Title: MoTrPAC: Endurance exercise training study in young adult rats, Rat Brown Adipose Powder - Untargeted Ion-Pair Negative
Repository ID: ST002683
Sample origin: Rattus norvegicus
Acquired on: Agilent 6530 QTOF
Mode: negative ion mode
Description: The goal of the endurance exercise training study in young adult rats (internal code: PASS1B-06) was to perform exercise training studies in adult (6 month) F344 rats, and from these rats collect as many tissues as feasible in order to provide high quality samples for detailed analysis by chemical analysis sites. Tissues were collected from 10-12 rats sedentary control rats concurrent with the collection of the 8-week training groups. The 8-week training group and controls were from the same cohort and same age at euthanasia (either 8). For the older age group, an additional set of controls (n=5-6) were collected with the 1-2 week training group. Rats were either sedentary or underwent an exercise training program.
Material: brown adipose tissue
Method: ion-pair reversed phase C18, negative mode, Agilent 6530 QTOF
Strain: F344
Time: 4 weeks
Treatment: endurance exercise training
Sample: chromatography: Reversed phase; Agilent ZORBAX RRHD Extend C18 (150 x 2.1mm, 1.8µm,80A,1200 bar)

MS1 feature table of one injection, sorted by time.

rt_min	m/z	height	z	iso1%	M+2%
12.09	486.877	9.0e3	-	-	-
12.09	656.832	7.8e3	-	-	-
12.11	432.272	8.6e3	1	27	-
12.11	141.017	3.3e3	-	-	-
12.11	143.992	3.0e3	-	-	-
12.11	387.027	2.8e3	-	-	-
12.11	305.022	2.2e3	-	-	-
12.14	770.199	4.1e3	1	30	-
12.14	465.990	2.8e3	-	-	-
12.16	858.131	7.2e3	1	29	21
12.16	383.986	3.6e3	-	-	-
12.16	301.982	3.1e3	-	-	-
12.16	984.707	2.4e3	-	-	-
12.16	880.115	2.2e3	-	-	-
12.17	219.978	8.6e3	-	-	-
12.17	381.011	6.1e3	-	-	-
12.17	565.837	5.7e3	-	-	-
12.17	299.007	5.5e3	-	-	-
12.17	222.953	5.2e3	-	-	-
12.17	377.967	3.6e3	-	-	-
12.17	937.091	2.7e3	1	34	-
12.17	889.061	2.2e3	-	-	-
12.19	217.004	1.1e4	-	-	-
12.19	374.994	4.4e3	-	-	-
12.19	559.821	2.9e3	-	-	-
12.19	456.998	2.3e3	-	-	-
12.22	310.905	5.3e3	-	-	-
12.22	729.776	2.8e3	-	-	-
12.22	814.753	2.7e3	-	-	-
12.24	395.883	7.0e3	-	-	-
12.24	389.242	3.4e3	1	31	-
12.24	644.799	2.8e3	-	-	-
12.27	848.148	4.0e3	1	36	-
12.31	650.815	4.8e3	-	-	-
12.31	480.860	4.8e3	-	-	-
12.31	430.328	4.1e3	1	27	-
12.32	735.792	5.0e3	-	-	-
12.32	276.993	2.4e3	-	-	-
12.32	386.230	2.3e3	-	-	-
12.34	820.770	3.9e3	-	-	-
12.34	905.747	3.2e3	-	-	-
12.36	210.150	5.7e3	1	14	-
12.36	1075.702	2.8e3	-	-	-
12.37	408.056	3.0e3	-	-	-
12.37	343.260	2.3e3	-	-	-
12.39	1160.680	2.3e3	-	-	-
12.46	872.147	7.0e3	1	37	19
12.46	894.129	2.2e3	-	-	-
12.47	414.261	9.8e3	1	23	-
12.47	924.126	2.8e3	-	-	-
12.49	505.026	2.4e3	-	-	-
12.51	463.022	3.1e3	-	-	-
12.51	561.027	2.3e3	-	-	-
12.56	990.724	2.8e3	-	-	-
12.56	529.024	2.3e3	-	-	-
12.57	230.986	2.7e3	-	-	-
12.59	514.283	2.2e3	-	-	-
12.62	495.028	3.1e3	-	-	-
12.64	512.269	8.1e3	1	36	-
12.64	391.005	2.7e3	-	-	-
12.64	597.247	2.5e3	-	-	-
12.66	484.376	2.4e3	-	-	-
12.67	454.051	3.1e3	-	-	-
12.67	491.021	2.4e3	-	-	-
12.67	641.039	2.2e3	-	-	-
12.69	477.031	3.0e3	-	-	-
12.71	373.012	2.6e3	-	-	-
12.71	533.030	2.3e3	-	-	-
12.71	573.037	2.2e3	-	-	-
12.72	485.024	2.6e3	-	-	-
12.72	583.037	2.3e3	-	-	-
12.74	369.001	2.2e3	-	-	-
12.76	513.024	3.4e3	-	-	-
12.76	405.018	2.9e3	-	-	-
12.76	415.014	2.4e3	-	-	-
12.77	437.022	3.1e3	-	-	-
12.77	441.004	2.6e3	-	-	-
12.77	539.030	2.6e3	-	-	-
12.77	501.026	2.5e3	-	-	-
12.79	545.029	4.3e3	-	-	-
12.81	633.035	2.4e3	-	-	-
12.82	465.020	3.4e3	-	-	-
12.82	561.029	2.8e3	-	-	-
12.82	451.026	2.4e3	-	-	-
12.82	553.037	2.3e3	-	-	-
12.82	550.028	2.2e3	-	-	-
12.84	886.163	4.6e3	1	33	-
12.84	447.022	2.9e3	-	-	-
12.84	645.027	2.9e3	-	-	-
12.84	358.998	2.2e3	-	-	-
12.87	481.020	3.6e3	-	-	-
12.87	431.288	2.7e3	-	-	-
12.87	425.340	2.6e3	-	-	-
12.87	523.030	2.6e3	-	-	-
12.89	449.018	2.8e3	1	45	-
12.89	585.035	2.3e3	-	-	-
12.91	547.028	3.2e3	-	-	-
12.91	507.025	2.6e3	-	-	-
12.92	441.011	3.1e3	-	-	-
12.92	471.009	2.6e3	-	-	-
12.92	373.008	2.5e3	-	-	-
12.94	417.015	2.3e3	-	-	-
12.94	745.023	2.3e3	-	-	-
12.95	511.026	3.7e3	-	-	-
12.95	587.036	3.7e3	-	-	-
12.95	471.017	3.3e3	-	-	-
12.95	375.005	2.3e3	-	-	-
12.97	433.013	3.1e3	-	-	-
12.97	467.019	3.0e3	-	-	-
12.97	461.015	2.5e3	-	-	-
12.97	779.033	2.3e3	-	-	-
12.99	473.010	4.8e3	-	-	-
12.99	469.026	4.1e3	-	-	-
12.99	477.023	2.8e3	-	-	-
12.99	421.014	2.7e3	-	-	-
12.99	691.034	2.7e3	-	-	-
12.99	407.010	2.5e3	-	-	-
12.99	403.016	2.3e3	-	-	-
13.00	558.329	6.3e3	1	37	-
13.00	423.010	3.4e3	-	-	-
13.00	445.017	3.2e3	-	-	-
13.00	440.226	3.2e3	-	-	-
13.00	555.354	2.5e3	-	-	-
13.00	415.014	2.5e3	-	-	-
13.00	381.006	2.4e3	-	-	-
13.00	345.008	2.2e3	-	-	-
13.00	564.031	2.1e3	-	-	-
13.02	428.276	3.7e3	-	-	-
13.02	467.014	3.5e3	1	29	-
13.02	357.002	2.7e3	-	-	-
13.02	429.013	2.4e3	-	-	-
13.04	497.022	4.1e3	-	-	-
13.04	531.021	4.1e3	1	52	-
13.04	499.020	4.0e3	-	-	-
13.04	525.029	4.0e3	1	40	-
13.04	479.022	3.1e3	-	-	-
13.04	435.012	2.9e3	-	-	-
13.04	475.026	2.9e3	-	-	-
13.04	387.019	2.4e3	-	-	-
13.04	363.003	2.3e3	-	-	-
13.04	409.011	2.3e3	-	-	-
13.05	515.018	4.4e3	-	-	-
13.05	559.034	3.8e3	-	-	-
13.05	493.027	3.6e3	-	-	-
13.05	549.028	3.5e3	-	-	-
13.05	539.030	3.4e3	-	-	-
13.05	483.026	3.1e3	-	-	-
13.05	521.027	3.1e3	-	-	-
13.05	647.032	2.9e3	-	-	-
13.05	374.999	2.4e3	-	-	-
13.05	389.005	2.2e3	-	-	-
13.07	533.030	4.4e3	-	-	-
13.07	649.034	3.2e3	-	-	-
13.07	503.022	3.1e3	-	-	-
13.07	757.034	2.9e3	-	-	-
13.07	807.046	2.7e3	-	-	-
13.07	447.015	2.4e3	-	-	-
13.07	409.003	2.4e3	-	-	-
13.07	417.008	2.3e3	-	-	-
13.07	566.029	2.2e3	-	-	-
13.09	439.011	2.8e3	-	-	-
13.09	479.013	2.8e3	-	-	-
13.09	343.261	2.6e3	-	-	-
13.10	143.108	6.4e3	-	-	-
13.10	579.033	4.4e3	-	-	-
13.10	401.338	3.5e3	-	-	-
13.10	713.037	2.8e3	-	-	-
13.10	332.183	2.7e3	-	-	-
13.10	427.011	2.6e3	-	-	-
13.10	449.015	2.6e3	-	-	-
13.10	811.032	2.3e3	-	-	-
13.10	542.333	2.3e3	-	-	-
13.10	878.196	2.2e3	-	-	-
13.12	251.096	7.9e3	-	-	-
13.12	385.271	5.1e3	-	-	-
13.12	487.020	4.9e3	-	-	-
13.12	455.016	4.8e3	-	-	-
13.12	561.030	4.3e3	-	-	-
13.12	555.028	4.3e3	1	49	-
13.12	535.025	3.6e3	-	-	-
13.12	651.040	3.1e3	-	-	-
13.12	459.016	2.8e3	-	-	-
13.12	608.040	2.5e3	-	-	-
13.12	461.021	2.3e3	-	-	-
13.12	614.036	2.3e3	-	-	-
13.14	517.021	3.7e3	-	-	-
13.14	809.031	3.1e3	-	-	-
13.14	451.018	2.7e3	-	-	-
13.15	667.045	2.8e3	-	-	-
13.15	853.040	2.6e3	-	-	-
13.15	564.023	2.3e3	-	-	-
13.17	378.153	5.8e3	-	-	-
13.17	581.026	4.4e3	-	-	-
13.17	799.035	3.5e3	-	-	-
13.17	509.018	3.3e3	-	-	-
13.17	521.022	3.0e3	-	-	-
13.17	463.011	3.0e3	-	-	-
13.19	583.027	5.1e3	1	41	-
13.19	783.046	3.7e3	-	-	-
13.19	513.022	3.6e3	-	-	-
13.19	467.016	3.6e3	-	-	-
13.19	557.034	3.3e3	-	-	-
13.19	733.034	3.2e3	-	-	-
13.19	459.011	3.2e3	-	-	-
13.19	421.010	2.9e3	-	-	-
13.19	865.048	2.8e3	-	-	-
13.20	537.021	4.8e3	1	47	-
13.20	549.020	4.6e3	-	-	-
13.20	469.019	4.1e3	-	-	-
13.20	533.020	4.0e3	-	-	-
13.20	501.023	3.8e3	-	-	-
13.20	553.019	3.7e3	-	-	-
13.20	861.046	2.4e3	-	-	-
13.22	559.021	4.1e3	-	-	-
13.22	605.036	4.0e3	-	-	-
13.22	589.036	4.0e3	-	-	-
13.22	707.035	3.9e3	-	-	-
13.22	529.026	3.8e3	-	-	-
13.22	471.009	3.1e3	-	-	-
13.22	475.017	2.7e3	-	-	-
13.22	399.008	2.6e3	-	-	-
13.22	407.001	2.5e3	-	-	-
13.22	899.055	2.2e3	-	-	-
13.24	505.017	5.4e3	-	-	-
13.24	551.029	5.3e3	-	-	-
13.24	641.035	4.4e3	-	-	-
13.24	595.030	4.3e3	-	-	-
13.24	591.029	4.0e3	-	-	-
13.24	541.026	3.8e3	-	-	-
13.24	603.036	3.6e3	-	-	-
13.24	757.029	3.5e3	-	-	-
13.24	701.042	3.4e3	-	-	-
13.24	635.039	3.4e3	-	-	-
13.24	843.055	3.3e3	-	-	-
13.24	507.022	3.1e3	-	-	-
13.24	453.012	2.8e3	-	-	-
13.24	419.000	2.8e3	-	-	-
13.24	449.011	2.7e3	-	-	-
13.24	857.045	2.7e3	-	-	-
13.24	584.037	2.7e3	-	-	-
13.25	609.031	4.5e3	-	-	-
13.25	717.035	3.7e3	-	-	-
13.25	495.018	3.4e3	1	33	-
13.25	439.005	2.7e3	-	-	-
13.25	600.036	2.2e3	-	-	-
13.27	569.025	5.7e3	1	40	-
13.27	547.028	4.8e3	-	-	-
13.27	523.010	4.5e3	-	-	-
13.27	565.027	4.4e3	-	-	-
13.27	517.015	4.4e3	-	-	-
13.27	557.029	3.9e3	-	-	-
13.27	553.029	3.2e3	-	-	-
13.27	477.012	3.1e3	-	-	-
13.27	578.038	2.7e3	-	-	-
13.27	413.002	2.3e3	-	-	-
13.27	690.038	2.2e3	-	-	-
13.27	905.052	2.2e3	-	-	-
13.29	575.028	4.3e3	1	58	-
13.29	545.022	4.1e3	1	52	-
13.29	573.021	3.9e3	-	-	-
13.29	861.060	2.8e3	-	-	-
13.29	867.051	2.8e3	-	-	-
13.29	843.045	2.6e3	-	-	-
13.29	580.038	2.5e3	-	-	-
13.29	686.043	2.3e3	-	-	-
13.30	914.195	1.0e4	1	44	23
13.30	607.034	4.7e3	-	-	-
13.30	623.036	4.2e3	1	63	-
13.30	511.018	3.7e3	-	-	-
13.30	535.014	3.7e3	-	-	-
13.30	491.004	3.7e3	-	-	-
13.30	596.032	3.5e3	-	-	-
13.30	525.021	3.2e3	1	38	-
13.30	493.015	3.1e3	-	-	-
13.30	451.011	2.9e3	-	-	-
13.30	936.232	2.9e3	-	-	-
13.30	610.036	2.8e3	-	-	-
13.30	449.017	2.8e3	-	-	-
13.30	560.029	2.2e3	-	-	-
13.32	579.024	4.9e3	1	52	-
13.32	519.020	4.2e3	-	-	-
13.32	936.178	3.9e3	1	49	-
13.32	653.038	3.8e3	-	-	-
13.32	829.046	3.3e3	-	-	-
13.34	647.031	5.1e3	-	-	-
13.34	563.025	4.3e3	-	-	-
13.34	817.050	4.1e3	-	-	-
13.34	582.031	2.9e3	-	-	-
13.34	584.027	2.6e3	-	-	-
13.34	891.056	2.5e3	-	-	-
13.34	588.029	2.4e3	-	-	-
13.34	889.054	2.3e3	-	-	-
13.34	534.016	2.2e3	-	-	-
13.35	825.045	3.1e3	-	-	-
13.35	644.038	2.6e3	-	-	-
13.35	622.035	2.5e3	-	-	-
13.35	887.057	2.5e3	-	-	-
13.35	712.037	2.5e3	-	-	-
13.35	544.025	2.4e3	-	-	-
13.37	593.031	4.3e3	-	-	-
13.37	685.039	4.2e3	-	-	-
13.37	799.052	4.2e3	-	-	-
13.37	855.049	3.4e3	-	-	-
13.37	550.017	3.0e3	-	-	-
13.37	437.005	2.7e3	-	-	-
13.37	656.048	2.7e3	-	-	-
13.37	608.037	2.6e3	-	-	-
13.37	873.058	2.5e3	-	-	-
13.37	636.041	2.5e3	-	-	-
13.37	877.055	2.5e3	-	-	-
13.37	592.034	2.3e3	-	-	-
13.37	574.024	2.3e3	-	-	-
13.37	588.021	2.2e3	-	-	-
13.39	611.030	4.4e3	-	-	-
13.39	585.019	4.3e3	-	-	-
13.39	527.019	3.7e3	-	-	-
13.39	847.055	3.7e3	-	-	-
13.39	849.052	3.5e3	-	-	-
13.39	529.014	3.5e3	1	45	-
13.39	503.013	3.4e3	-	-	-
13.39	833.054	3.4e3	-	-	-
13.39	541.017	3.3e3	-	-	-
13.39	483.010	3.2e3	-	-	-
13.39	521.016	3.1e3	-	-	-
13.39	628.037	2.9e3	-	-	-
13.39	606.032	2.8e3	-	-	-
13.39	654.043	2.7e3	-	-	-
13.39	883.062	2.6e3	-	-	-
13.39	640.040	2.6e3	-	-	-
13.39	875.054	2.4e3	-	-	-
13.39	776.042	2.2e3	-	-	-
13.40	615.031	5.4e3	-	-	-
13.40	581.021	4.8e3	1	59	-
13.40	671.034	4.5e3	-	-	-
13.40	501.013	3.4e3	-	-	-
13.40	543.023	3.3e3	-	-	-
13.40	614.029	3.2e3	-	-	-
13.40	857.056	2.9e3	-	-	-
13.40	594.031	2.8e3	-	-	-
13.40	855.056	2.8e3	-	-	-
13.40	392.996	2.4e3	-	-	-
13.42	675.034	5.9e3	-	-	-
13.42	645.030	5.5e3	-	-	-
13.42	793.040	4.3e3	-	-	-
13.42	835.052	4.3e3	-	-	-
13.42	567.023	4.1e3	-	-	-
13.42	837.049	3.9e3	1	46	92
13.42	539.015	3.7e3	-	-	-
13.42	825.056	3.7e3	-	-	-
13.42	827.050	3.6e3	-	-	-
13.42	851.059	3.5e3	-	-	-
13.42	843.056	3.3e3	-	-	-
13.42	865.061	3.2e3	-	-	-
13.42	489.016	3.1e3	-	-	-
13.42	642.042	2.8e3	-	-	-
13.42	700.039	2.6e3	-	-	-
13.44	791.043	5.4e3	-	-	-
13.44	761.044	5.4e3	-	-	-
13.44	639.032	5.2e3	-	-	-
13.44	783.052	4.5e3	-	-	-
13.44	819.048	3.9e3	-	-	-
13.44	688.040	2.9e3	-	-	-
13.44	879.062	2.6e3	1	55	88
13.44	564.027	2.5e3	-	-	-
13.44	826.039	2.4e3	-	-	-
13.44	562.031	2.4e3	-	-	-
13.44	442.292	2.4e3	-	-	-
13.44	750.047	2.3e3	-	-	-
13.45	892.211	7.7e3	1	32	-
13.45	599.262	6.1e3	-	-	-
13.45	677.033	6.0e3	-	-	-
13.45	789.044	5.3e3	-	-	-
13.45	458.239	5.2e3	-	-	-
13.45	617.022	5.0e3	-	-	-
13.45	767.045	4.9e3	1	53	-
13.45	763.037	4.8e3	-	-	-
13.45	815.050	4.4e3	-	-	-
13.45	603.023	4.3e3	-	-	-
13.45	577.023	3.9e3	-	-	-
13.45	509.004	3.2e3	-	-	-
13.45	859.054	3.2e3	-	-	-
13.45	485.010	3.2e3	-	-	-
13.45	674.041	3.0e3	-	-	-
13.45	720.047	3.0e3	-	-	-
13.45	871.052	2.9e3	1	55	-
13.45	893.061	2.6e3	-	-	-
13.45	818.059	2.6e3	-	-	-
13.45	451.006	2.4e3	-	-	-
13.45	568.016	2.4e3	-	-	-
13.45	608.030	2.4e3	-	-	-
13.47	727.033	6.9e3	-	-	-
13.47	665.032	6.4e3	1	45	-
13.47	651.028	6.0e3	1	53	-
13.47	759.039	5.9e3	-	-	-
13.47	755.044	5.4e3	-	-	-
13.47	659.032	5.3e3	1	55	108
13.47	599.020	5.0e3	-	-	-
13.47	649.027	4.8e3	-	-	-
13.47	655.035	4.8e3	-	-	-
13.47	623.026	4.7e3	-	-	-
